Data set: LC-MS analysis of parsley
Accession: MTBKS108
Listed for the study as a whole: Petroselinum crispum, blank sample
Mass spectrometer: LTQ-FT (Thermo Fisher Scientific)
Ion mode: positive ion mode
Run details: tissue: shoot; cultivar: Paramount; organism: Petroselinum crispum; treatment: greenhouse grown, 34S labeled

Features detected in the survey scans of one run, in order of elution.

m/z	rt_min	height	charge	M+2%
613.9121	73.60	3.1e4	-	-
526.2243	73.60	3.1e4	-	-
511.2588	73.60	3.0e4	1	-
476.2769	73.63	4.9e4	1	-
768.4586	73.77	6.2e4	1	5
366.1896	73.98	2.3e4	-	-
277.1797	74.05	4.2e4	1	-
511.2588	74.19	2.2e4	-	-
517.3534	74.26	3.7e4	1	-
601.3435	74.61	3.0e4	1	6
557.3169	74.98	3.1e4	1	-
518.3240	75.26	7.1e4	1	5
513.2907	75.30	3.2e4	-	-
549.3253	75.37	2.9e4	-	-
480.4540	75.44	2.1e4	-	-
334.1284	75.47	3.2e4	1	-
581.6149	75.50	3.7e4	-	-
526.2246	75.50	3.6e4	-	-
480.4671	75.50	2.5e4	-	-
1381.2721	75.54	2.7e4	-	-
603.1862	75.54	2.3e4	1	-
287.0831	75.58	5.4e4	-	-
526.2330	75.58	3.7e4	-	-
613.9336	75.58	3.0e4	-	-
304.1178	75.58	2.3e4	-	-
183.0862	75.58	2.3e4	-	-
735.1909	75.61	7.7e4	2	-
526.2103	75.61	3.3e4	-	-
736.6888	75.61	2.8e4	-	-
469.6202	75.61	2.1e4	2	-
600.6369	75.64	8.8e4	2	-
622.6337	75.64	4.9e4	2	-
526.2186	75.64	4.6e4	-	-
581.6082	75.64	4.4e4	-	-
650.0333	75.64	4.2e4	-	-
613.9230	75.64	3.7e4	-	-
480.4622	75.64	3.4e4	-	-
690.6611	75.64	2.9e4	-	-
552.5296	75.64	2.7e4	-	-
478.6057	75.64	2.3e4	2	-
